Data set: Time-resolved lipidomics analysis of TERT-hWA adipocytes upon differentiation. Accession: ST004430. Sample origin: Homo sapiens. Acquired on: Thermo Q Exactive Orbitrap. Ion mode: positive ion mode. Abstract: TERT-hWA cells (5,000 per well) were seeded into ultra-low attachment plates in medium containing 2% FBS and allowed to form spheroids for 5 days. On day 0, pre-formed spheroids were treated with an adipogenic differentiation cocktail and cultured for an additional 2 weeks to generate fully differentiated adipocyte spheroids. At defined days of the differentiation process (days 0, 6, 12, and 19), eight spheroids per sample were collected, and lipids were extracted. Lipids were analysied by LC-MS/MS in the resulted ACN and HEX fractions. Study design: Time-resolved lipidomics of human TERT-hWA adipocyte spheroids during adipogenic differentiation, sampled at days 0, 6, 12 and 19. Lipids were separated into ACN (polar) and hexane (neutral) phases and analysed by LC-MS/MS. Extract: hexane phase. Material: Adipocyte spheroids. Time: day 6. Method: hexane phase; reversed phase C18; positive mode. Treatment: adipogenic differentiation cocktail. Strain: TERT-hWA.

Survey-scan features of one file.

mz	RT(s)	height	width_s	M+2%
560.8731	1982	6.6e4	25	-
414.8781	1982	4.7e4	27	-
482.8655	1982	4.1e4	27	-
452.8454	1982	2.8e4	30	-
448.8274	1982	2.7e4	22	-
578.8052	1982	2.6e4	22	-
686.8272	1982	2.5e4	19	-
380.8395	1982	2.4e4	30	-
646.7935	1982	1.9e4	16	-
714.7804	1982	1.4e4	14	-
674.8543	1982	1.3e4	16	-
650.7915	1982	1.3e4	17	-
698.7933	1982	1.3e4	11	-
302.8919	1982	8.9e3	11	-
440.8710	1984	4.1e4	30	-
510.8165	1984	3.6e4	22	-
634.8189	1984	3.2e4	22	-
358.8549	1984	3.0e4	30	-
316.8702	1984	2.9e4	38	-
426.8435	1984	2.6e4	25	-
702.8055	1984	2.2e4	19	-
538.8792	1984	2.2e4	30	-
432.8001	1984	1.2e4	22	-
404.8487	1984	1.1e4	17	-
386.9260	1984	1.0e4	25	-
504.8425	1984	9.9e3	30	-
374.8402	1987	7.0e4	30	-
346.8896	1987	5.9e4	33	18
442.8283	1987	4.8e4	25	-
566.8307	1987	4.4e4	28	-
312.8521	1987	2.1e4	44	-
770.7936	1987	1.6e4	19	-
606.8670	1987	1.6e4	28	-
640.7761	1987	1.5e4	25	-
582.8036	1987	1.4e4	19	-
690.8312	1987	1.2e4	16	-
680.8103	1987	1.2e4	19	-
624.7951	1987	1.2e4	16	-
330.9039	1987	1.1e4	25	-
708.7629	1987	1.1e4	14	-
390.8143	1987	1.1e4	30	-
516.7729	1987	1.1e4	19	-
314.8474	1987	9.4e3	16	-
356.1929	1987	7.6e3	27	-
315.2732	1987	7.5e3	22	-
278.9017	1990	6.7e4	49	-
402.9037	1990	3.5e4	63	-
556.8071	1990	1.5e4	27	-
448.7852	1990	1.1e4	25	-
520.7728	1990	1.0e4	36	-
262.9164	1990	1.0e4	22	-
308.8484	1990	9.3e3	25	-
317.8866	1990	9.3e3	22	-
328.2132	1990	9.0e3	101	-
764.7760	1990	9.0e3	14	-
352.8464	1993	3.6e4	41	-
470.8919	1993	2.7e4	36	-
420.8340	1993	2.1e4	25	-
696.7881	1993	1.4e4	41	-
578.7447	1993	1.1e4	88	-
436.8551	1993	1.1e4	63	-
386.7960	1993	1.1e4	49	-
318.9384	1993	1.0e4	25	-
366.8086	1993	8.5e3	16	-
298.2470	1993	7.2e3	27	-
270.9718	1995	2.9e4	63	-
476.8486	1995	2.5e4	41	-
394.9736	1995	1.0e4	30	-
472.7956	1995	9.3e3	22	-
377.8421	1995	8.5e3	25	-
408.8605	1998	2.0e4	36	-
251.9408	1998	1.2e4	36	-
546.7545	1998	9.2e3	25	-
702.7457	1998	8.9e3	41	-
368.9396	1998	7.1e3	22	-
330.8637	2001	2.7e4	63	-
326.9865	2001	1.7e4	74	-
400.9303	2001	1.5e4	52	-
510.7989	2001	8.7e3	30	-
307.9550	2004	1.6e4	74	-
403.9043	2004	8.8e3	38	-
280.9943	2004	8.1e3	14	-
376.2342	2004	7.9e3	14	-
406.2456	2004	6.3e3	19	-
634.7580	2006	1.2e4	80	-
368.8661	2006	1.0e4	80	-
335.9165	2006	8.9e3	38	-
351.8551	2006	8.1e3	27	-
300.0251	2009	1.3e4	58	-
420.9014	2009	9.4e3	46	-
285.8913	2009	9.2e3	55	-
538.8189	2009	9.2e3	41	-
406.8992	2009	8.4e3	49	-
373.9690	2009	8.2e3	44	-
268.2001	2009	7.4e3	22	-
381.8999	2012	1.6e4	60	-
298.0642	2012	8.7e3	74	-
414.8171	2012	7.4e3	22	-
258.9302	2015	1.3e4	85	-
376.8213	2015	1.1e4	74	-
554.7963	2015	9.5e3	60	-
341.9052	2015	9.0e3	52	-
298.2022	2015	8.3e3	85	-
464.8753	2017	9.8e3	57	-
258.2436	2017	7.9e3	27	-
313.9116	2017	7.3e3	22	-
363.8708	2017	6.9e3	25	-
622.7838	2020	1.2e4	93	-
296.8749	2020	1.2e4	85	-
394.8317	2020	9.5e3	63	-
341.9785	2020	9.3e3	33	-
315.2732	2020	8.7e3	44	-
266.2334	2020	8.1e3	30	-
374.2548	2020	8.1e3	44	-
351.9870	2020	7.9e3	27	-
389.1681	2020	7.2e3	14	-
491.8124	2023	1.1e4	88	-
606.8067	2023	9.5e3	58	-
265.1814	2023	6.6e3	19	-
403.8330	2026	1.3e4	74	-
370.9159	2026	1.1e4	82	-
410.9513	2026	1.1e4	85	-
404.3022	2026	8.9e3	30	-
484.8952	2026	8.8e3	71	-
525.8654	2026	8.5e3	93	-
463.8909	2028	1.0e4	68	-
371.8658	2028	9.9e3	30	-
311.9739	2028	8.2e3	38	-
499.3158	2028	8.1e3	11	-
384.9167	2028	7.5e3	25	-
348.9204	2031	1.2e4	77	-
535.3367	2031	1.1e4	57	-
480.8521	2031	1.1e4	77	-
584.7002	2031	1.0e4	90	-
287.2226	2031	7.7e3	30	-
353.0004	2031	7.5e3	19	-
408.9780	2031	7.3e3	36	-
252.1449	2031	6.9e3	16	-
436.8790	2037	1.6e4	63	-
396.8699	2037	9.3e3	49	-
384.8331	2037	9.2e3	63	-
274.2384	2037	8.7e3	36	-
365.8859	2037	8.1e3	33	-
609.3816	2037	8.1e3	30	-
356.1928	2037	6.7e3	19	-
341.8621	2039	9.9e3	90	-
391.9200	2039	8.1e3	41	-
433.8208	2042	1.2e4	74	-
305.9939	2042	1.1e4	85	-
690.7710	2042	9.2e3	16	-
414.7766	2042	7.1e3	27	-
420.2611	2045	1.0e4	30	-
296.1866	2045	8.8e3	77	-
309.0402	2045	7.2e3	38	-
329.3254	2045	7.2e3	30	-
293.2110	2047	9.3e3	66	-
376.9862	2047	8.6e3	44	-
257.9332	2050	1.1e4	82	-
337.8909	2050	1.1e4	57	-
268.1920	2050	7.8e3	63	-
546.7524	2050	7.4e3	16	-
616.8273	2056	1.0e4	60	-
264.1814	2056	8.2e3	88	-
370.8190	2058	9.0e3	79	-
562.7583	2058	8.2e3	25	-
379.2526	2058	7.7e3	17	-
400.1682	2061	9.0e3	19	-
266.2331	2061	8.3e3	16	-
570.7697	2064	1.0e4	82	-
490.8102	2064	8.2e3	22	-
388.2702	2064	6.9e3	38	-
370.1298	2067	9.6e3	36	-
266.2122	2067	9.2e3	88	-
420.2606	2067	7.8e3	22	-
557.3501	2069	1.0e4	90	-
257.2117	2072	7.2e3	16	-
447.2841	2075	1.0e4	74	-
499.3156	2075	9.8e3	25	-
476.3080	2075	9.0e3	41	-
329.3251	2075	8.3e3	22	-
410.7957	2078	8.3e3	19	-
388.3430	2078	8.2e3	41	-
453.8013	2078	7.5e3	38	-
277.2167	2080	8.8e3	22	-
